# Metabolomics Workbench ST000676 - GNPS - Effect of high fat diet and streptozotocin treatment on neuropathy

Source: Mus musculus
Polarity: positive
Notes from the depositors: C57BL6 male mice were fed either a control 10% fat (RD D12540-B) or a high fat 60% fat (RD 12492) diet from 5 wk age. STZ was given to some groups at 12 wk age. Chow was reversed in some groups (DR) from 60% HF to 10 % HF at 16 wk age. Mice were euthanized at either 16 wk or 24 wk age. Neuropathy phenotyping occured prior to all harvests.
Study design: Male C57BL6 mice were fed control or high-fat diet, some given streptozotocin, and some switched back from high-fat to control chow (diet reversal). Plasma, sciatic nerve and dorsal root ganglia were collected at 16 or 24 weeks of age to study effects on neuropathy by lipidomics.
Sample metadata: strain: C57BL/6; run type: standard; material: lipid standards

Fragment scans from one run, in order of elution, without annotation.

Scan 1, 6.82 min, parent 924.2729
peaks <- data.frame(mz = c(221.082, 223.063, 266.999, 281.051, 297.082, 341.017, 355.069, 371.099, 415.029, 429.086, 445.119, 463.128, 503.108, 519.138, 577.125, 593.158, 651.145, 873.197, 889.236, 924.272),
  int = c(7, 13, 9, 35, 16, 45, 166, 202, 5, 156, 117, 5, 27, 28, 8, 6, 11, 8, 109, 999))

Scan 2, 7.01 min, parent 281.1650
peaks <- data.frame(mz = c(93.035, 121.029, 122.031, 123.033, 149.022, 150.026, 151.028, 205.082, 206.088, 207.091, 281.165),
  int = c(11, 41, 35, 38, 525, 745, 999, 45, 74, 176, 253))

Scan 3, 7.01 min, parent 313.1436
peaks <- data.frame(mz = c(57.075, 59.061, 65.040, 69.071, 91.054, 105.029, 110.060, 111.118, 128.958, 149.023, 150.021, 165.130, 181.081, 187.028, 205.084, 226.990, 239.071, 253.124, 271.935, 281.247, 296.220, 296.230, 313.148),
  int = c(15, 23, 28, 19, 787, 17, 32, 12, 10, 999, 23, 11, 22, 11, 282, 35, 59, 18, 56, 23, 24, 24, 697))

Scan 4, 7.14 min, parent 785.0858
peaks <- data.frame(mz = c(146.981, 455.254, 579.534, 580.538, 601.517, 602.520, 725.509, 726.513, 782.085, 783.081, 785.084),
  int = c(169, 32, 191, 230, 412, 542, 634, 999, 18, 45, 494))

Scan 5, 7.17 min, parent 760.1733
peaks <- data.frame(mz = c(184.072, 209.078, 264.262, 264.269, 264.280, 282.273, 574.518),
  int = c(565, 344, 97, 436, 193, 600, 999))

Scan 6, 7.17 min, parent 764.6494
peaks <- data.frame(mz = c(125.000, 184.073, 185.076, 186.078, 579.536, 762.167),
  int = c(30, 999, 480, 229, 487, 96))

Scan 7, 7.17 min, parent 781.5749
peaks <- data.frame(mz = c(492.283, 492.344, 493.345, 511.334, 579.505, 579.534, 580.518, 580.535, 580.547, 608.543, 646.445, 646.961, 654.301, 741.486, 746.635, 762.588, 764.545, 764.609, 781.573),
  int = c(18, 222, 34, 16, 7, 79, 11, 7, 12, 5, 57, 14, 10, 9, 15, 45, 18, 29, 999))

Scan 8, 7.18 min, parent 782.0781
peaks <- data.frame(mz = c(433.267, 492.277, 492.345, 492.387, 493.348, 494.350, 579.533, 579.552, 580.546, 596.511, 646.429, 646.461, 646.945, 646.972, 647.454, 741.479, 741.496, 762.609, 763.632, 765.560, 782.075),
  int = c(8, 12, 138, 9, 46, 7, 15, 14, 17, 6, 6, 18, 49, 9, 8, 7, 7, 24, 7, 9, 999))

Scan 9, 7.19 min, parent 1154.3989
peaks <- data.frame(mz = c(184.071, 725.519, 762.604, 763.614, 764.606, 776.628, 784.588, 785.595, 1154.386),
  int = c(23, 89, 976, 119, 16, 26, 999, 175, 564))

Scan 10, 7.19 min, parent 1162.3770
peaks <- data.frame(mz = c(59.063, 492.355, 610.589, 611.596, 781.566, 1070.830, 1158.651, 1162.373),
  int = c(9, 17, 324, 37, 19, 5, 16, 999))

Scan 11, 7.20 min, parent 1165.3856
peaks <- data.frame(mz = c(611.583, 612.598, 612.621, 613.577, 725.510, 784.584, 785.583, 1165.381),
  int = c(23, 15, 12, 11, 66, 999, 118, 547))

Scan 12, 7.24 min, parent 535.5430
peaks <- data.frame(mz = c(252.269, 253.272, 264.269, 265.273, 270.277, 271.285, 282.282, 283.284, 505.521, 517.518, 533.820),
  int = c(91, 85, 932, 999, 19, 18, 124, 132, 86, 359, 30))

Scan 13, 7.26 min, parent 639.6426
peaks <- data.frame(mz = c(88.113, 264.270, 282.280, 504.512, 516.508, 534.527, 552.536, 639.641),
  int = c(353, 78, 11, 8, 14, 234, 108, 999))

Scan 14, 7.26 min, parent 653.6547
peaks <- data.frame(mz = c(59.061, 101.071, 101.110, 102.128, 252.271, 264.268, 265.267, 266.279, 270.280, 282.278, 504.521, 516.511, 518.522, 534.526, 535.537, 536.531, 552.540, 553.547, 554.530, 554.552, 575.519, 653.655),
  int = c(25, 9, 45, 341, 34, 414, 51, 32, 10, 57, 15, 81, 12, 871, 122, 301, 472, 13, 56, 59, 37, 999))

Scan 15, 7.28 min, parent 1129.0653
peaks <- data.frame(mz = c(574.517, 575.521, 576.526, 577.446, 577.526, 742.536, 1125.403, 1129.054),
  int = c(378, 352, 362, 63, 130, 6, 5, 999))

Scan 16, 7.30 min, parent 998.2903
peaks <- data.frame(mz = c(221.086, 223.064, 266.997, 281.052, 297.084, 341.019, 355.071, 371.101, 415.038, 429.088, 445.119, 503.108, 519.140, 579.534, 720.554, 725.170, 741.198, 947.215, 963.253, 998.292),
  int = c(7, 9, 10, 39, 11, 34, 119, 166, 7, 112, 109, 59, 24, 28, 37, 7, 6, 6, 102, 999))

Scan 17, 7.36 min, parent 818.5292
peaks <- data.frame(mz = c(432.220, 445.203, 488.244, 506.259, 715.457, 758.501, 776.508, 818.523),
  int = c(11, 38, 18, 10, 140, 999, 23, 510))

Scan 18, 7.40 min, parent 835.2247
peaks <- data.frame(mz = c(223.063, 267.000, 268.001, 281.050, 282.053, 297.085, 298.084, 341.016, 342.020, 355.071, 356.072, 371.101, 372.104, 429.087, 430.088, 445.119, 446.125, 447.096, 448.107, 579.522, 580.536, 715.467, 730.859, 764.507, 765.522, 775.394, 775.482, 835.222),
  int = c(22, 15, 15, 30, 17, 19, 10, 22, 26, 103, 89, 131, 122, 56, 51, 74, 65, 9, 10, 9, 17, 79, 9, 9, 9, 14, 33, 999))

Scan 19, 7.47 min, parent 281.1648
peaks <- data.frame(mz = c(93.033, 121.028, 122.030, 123.034, 149.022, 150.026, 151.028, 205.085, 206.089, 207.091, 281.165),
  int = c(11, 25, 46, 32, 553, 737, 999, 41, 91, 208, 268))

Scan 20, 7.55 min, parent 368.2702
peaks <- data.frame(mz = c(88.113, 89.081, 89.115, 90.085, 90.119, 101.060, 102.130, 159.100, 164.949, 164.957, 165.989, 166.983, 199.963, 239.150, 266.977, 281.098, 323.317, 323.332, 351.235, 351.290, 351.331),
  int = c(999, 13, 393, 28, 97, 13, 34, 10, 11, 58, 24, 21, 89, 16, 166, 22, 19, 24, 41, 20, 17))

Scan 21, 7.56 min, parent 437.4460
peaks <- data.frame(mz = c(88.111, 116.998, 128.954, 149.021, 160.990, 167.030, 217.051, 235.064, 261.041, 262.050, 262.167, 279.058, 301.137, 350.342, 377.130, 377.195, 377.261, 378.107, 378.124, 392.267, 392.290, 395.108, 395.135, 396.284, 402.306, 420.295, 420.322, 437.452),
  int = c(262, 11, 18, 57, 33, 20, 180, 45, 354, 17, 33, 19, 18, 87, 999, 10, 30, 20, 20, 20, 68, 31, 92, 41, 41, 11, 21, 282))

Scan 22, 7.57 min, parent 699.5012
peaks <- data.frame(mz = c(447.244, 579.535, 601.518, 682.476, 699.494),
  int = c(7, 142, 193, 7, 999))

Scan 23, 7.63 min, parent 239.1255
peaks <- data.frame(mz = c(59.050, 75.025, 77.041, 80.950, 105.036, 113.065, 127.049, 155.045, 155.085, 156.119, 161.000, 163.074, 170.075, 197.083, 221.197, 239.127),
  int = c(71, 20, 31, 157, 417, 74, 105, 217, 29, 29, 89, 999, 121, 245, 69, 159))

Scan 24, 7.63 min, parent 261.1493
peaks <- data.frame(mz = c(59.060, 98.975, 99.975, 99.985, 140.000, 141.003, 158.998, 159.007, 159.995, 179.072, 201.018, 201.029),
  int = c(36, 999, 185, 92, 383, 220, 204, 350, 234, 124, 197, 197))

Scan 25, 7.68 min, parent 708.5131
peaks <- data.frame(mz = c(430.254, 439.209, 495.265, 551.328, 593.517, 607.392, 663.453, 691.483, 708.511),
  int = c(6, 11, 53, 73, 28, 115, 282, 6, 999))

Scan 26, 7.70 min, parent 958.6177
peaks <- data.frame(mz = c(551.329, 607.391, 663.456, 680.479),
  int = c(26, 102, 999, 322))

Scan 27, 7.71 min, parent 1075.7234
peaks <- data.frame(mz = c(281.052, 341.019, 343.018, 355.069, 356.072, 357.068, 371.104, 372.100, 373.101, 374.098, 413.267, 429.093, 430.089, 431.085, 432.089, 445.121, 446.119, 447.116, 505.108, 685.438, 1040.280, 1041.268, 1075.717),
  int = c(10, 13, 11, 30, 26, 27, 31, 26, 22, 9, 137, 18, 14, 20, 10, 14, 20, 21, 12, 887, 22, 50, 999))

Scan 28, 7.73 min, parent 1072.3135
peaks <- data.frame(mz = c(221.082, 223.062, 267.000, 281.050, 297.082, 341.018, 355.070, 371.101, 415.036, 429.087, 445.119, 503.108, 519.137, 577.127, 664.460, 665.459, 799.187, 1021.238, 1037.273, 1072.311),
  int = c(7, 6, 7, 28, 9, 26, 110, 120, 6, 81, 89, 41, 16, 10, 13, 9, 6, 7, 99, 999))

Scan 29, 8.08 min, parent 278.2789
peaks <- data.frame(mz = c(121.028, 149.023, 205.085),
  int = c(38, 999, 169))

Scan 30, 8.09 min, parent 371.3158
peaks <- data.frame(mz = c(59.062, 83.052, 88.111, 101.060, 111.042, 129.053, 147.066, 164.952, 166.952, 184.963, 194.957, 241.183, 259.184, 259.208, 266.972, 266.984, 268.260, 268.978, 269.970, 313.048, 337.201, 354.198, 354.332, 354.385, 355.121, 355.226, 356.238, 371.312),
  int = c(191, 17, 37, 24, 62, 127, 57, 108, 285, 53, 45, 77, 73, 19, 85, 28, 38, 999, 19, 28, 21, 15, 22, 51, 39, 37, 42, 108))

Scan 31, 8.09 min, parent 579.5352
peaks <- data.frame(mz = c(301.141, 579.534),
  int = c(999, 320))

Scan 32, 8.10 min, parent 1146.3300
peaks <- data.frame(mz = c(221.084, 267.000, 281.051, 297.083, 341.019, 355.070, 371.102, 415.039, 429.087, 445.122, 503.108, 519.142, 577.128, 1111.285, 1146.331),
  int = c(7, 5, 25, 6, 17, 91, 104, 5, 93, 84, 35, 17, 9, 134, 999))

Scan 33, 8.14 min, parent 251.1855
peaks <- data.frame(mz = c(59.051, 65.041, 81.068, 93.033, 102.128, 117.089, 121.028, 121.099, 123.092, 125.087, 128.954, 139.035, 149.022, 149.060, 160.958, 167.142, 175.129, 175.141, 177.053, 195.107, 205.085, 205.116, 215.178, 216.141, 232.979, 233.116, 233.174, 251.188),
  int = c(82, 18, 18, 19, 56, 33, 96, 25, 17, 22, 57, 39, 999, 41, 25, 23, 19, 24, 230, 22, 54, 61, 23, 29, 37, 44, 20, 307))

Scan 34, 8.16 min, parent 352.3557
peaks <- data.frame(mz = c(74.097, 86.097, 88.112, 279.091, 352.357),
  int = c(633, 10, 12, 17, 999))

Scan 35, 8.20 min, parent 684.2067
peaks <- data.frame(mz = c(147.064, 207.032, 221.085, 267.001, 281.052, 295.105, 301.144, 341.019, 355.071, 400.982, 429.087, 445.119, 474.997, 489.049, 580.533, 667.471, 682.014, 684.204),
  int = c(12, 13, 33, 15, 25, 11, 7, 117, 86, 15, 216, 6, 7, 6, 16, 12, 9, 999))

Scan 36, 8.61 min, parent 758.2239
peaks <- data.frame(mz = c(147.065, 207.032, 221.084, 266.999, 281.051, 295.104, 326.965, 341.018, 355.069, 415.035, 429.089, 503.108, 741.198, 755.807, 758.224),
  int = c(14, 11, 29, 6, 141, 8, 10, 62, 57, 51, 87, 131, 6, 6, 999))

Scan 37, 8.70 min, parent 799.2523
peaks <- data.frame(mz = c(59.062, 113.131, 149.021, 150.025, 167.034, 261.148, 262.149, 279.156, 280.166, 391.283, 392.287, 409.302, 413.266, 485.194, 721.463, 737.407, 737.446, 739.446, 750.492, 755.456, 766.516, 799.251),
  int = c(59, 6, 84, 16, 29, 12, 10, 30, 22, 291, 266, 7, 5, 6, 9, 12, 130, 23, 11, 25, 12, 999))

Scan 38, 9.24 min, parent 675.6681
peaks <- data.frame(mz = c(360.352, 640.630, 658.640, 675.667),
  int = c(545, 999, 47, 298))

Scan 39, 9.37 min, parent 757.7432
peaks <- data.frame(mz = c(100.112, 337.242, 338.243, 367.240, 397.284, 398.289, 503.091, 637.550, 679.616, 696.614, 697.592, 699.592, 716.445, 757.747),
  int = c(146, 260, 228, 41, 30, 22, 40, 41, 23, 50, 999, 23, 46, 842))

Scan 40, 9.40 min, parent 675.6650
peaks <- data.frame(mz = c(360.353, 640.630, 658.640, 675.668),
  int = c(164, 999, 33, 107))

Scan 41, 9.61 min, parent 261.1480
peaks <- data.frame(mz = c(98.976, 114.923, 118.975, 140.005, 140.975, 141.001, 141.006, 142.045, 158.989, 159.029, 159.970, 160.005, 160.035, 199.071, 200.970, 200.999, 201.029, 201.068, 242.959, 244.105),
  int = c(999, 74, 112, 122, 41, 81, 163, 163, 259, 65, 43, 217, 130, 193, 194, 194, 49, 292, 107, 161))

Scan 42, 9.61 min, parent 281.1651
peaks <- data.frame(mz = c(121.027, 122.031, 123.032, 149.022, 150.025, 150.978, 151.027, 205.084, 206.090, 207.090, 281.165),
  int = c(27, 38, 31, 512, 832, 12, 999, 28, 82, 176, 254))

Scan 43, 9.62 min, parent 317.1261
peaks <- data.frame(mz = c(81.066, 88.113, 98.975, 102.097, 102.126, 112.927, 119.090, 121.028, 128.954, 132.069, 154.930, 198.969, 210.996, 212.972, 214.957, 256.965, 257.032, 257.254, 257.998, 258.252, 274.987, 282.250, 299.163, 299.252, 300.144, 300.172, 300.231, 300.268),
  int = c(52, 98, 100, 47, 39, 50, 38, 38, 293, 54, 43, 49, 141, 51, 68, 999, 149, 75, 56, 56, 77, 117, 40, 60, 101, 61, 182, 81))

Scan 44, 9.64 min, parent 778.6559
peaks <- data.frame(mz = c(193.017, 209.009, 221.047, 237.042, 461.291, 473.329, 479.308, 489.325, 491.347, 579.537, 713.587, 725.609, 731.582, 743.621, 760.657, 761.630, 778.661),
  int = c(21, 20, 135, 36, 58, 234, 12, 40, 46, 13, 26, 93, 40, 999, 21, 181, 984))

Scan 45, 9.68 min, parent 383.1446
peaks <- data.frame(mz = c(301.141, 383.143),
  int = c(999, 103))

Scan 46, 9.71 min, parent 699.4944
peaks <- data.frame(mz = c(120.964, 429.241, 579.536, 601.512, 697.269, 699.498),
  int = c(5, 6, 166, 274, 6, 999))

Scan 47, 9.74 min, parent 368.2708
peaks <- data.frame(mz = c(88.078, 88.112, 89.115, 90.119, 102.128, 164.954, 199.963, 266.980, 281.106, 301.145, 322.310, 323.312, 333.274, 368.266),
  int = c(20, 999, 446, 66, 12, 21, 40, 80, 12, 16, 18, 28, 17, 694))

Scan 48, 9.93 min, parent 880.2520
peaks <- data.frame(mz = c(221.080, 223.064, 267.000, 281.053, 283.042, 297.079, 341.013, 341.028, 342.017, 355.069, 356.070, 357.069, 371.103, 372.102, 373.102, 429.086, 430.090, 431.090, 445.118, 446.118, 447.117, 579.528, 607.573, 773.540, 819.444, 820.427, 820.451, 880.256),
  int = c(34, 62, 47, 111, 39, 62, 72, 35, 41, 256, 121, 110, 265, 146, 89, 85, 77, 81, 109, 89, 89, 49, 40, 38, 40, 57, 172, 999))

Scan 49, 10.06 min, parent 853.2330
peaks <- data.frame(mz = c(547.747, 547.769, 548.773, 549.341, 549.778, 550.782, 551.508, 574.506, 579.536, 580.539, 611.876, 612.887, 613.890, 801.607, 801.651, 802.630, 817.662, 818.663, 836.681, 853.234),
  int = c(7, 19, 254, 8, 149, 14, 27, 6, 66, 27, 16, 134, 51, 8, 5, 35, 24, 60, 10, 999))

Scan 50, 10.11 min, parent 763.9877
peaks <- data.frame(mz = c(184.071, 579.536, 763.991),
  int = c(6, 210, 999))

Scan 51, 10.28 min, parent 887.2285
peaks <- data.frame(mz = c(580.833, 581.837, 582.841, 583.843, 612.890, 613.892, 614.897, 615.900, 884.468),
  int = c(32, 546, 999, 63, 22, 260, 583, 30, 20))
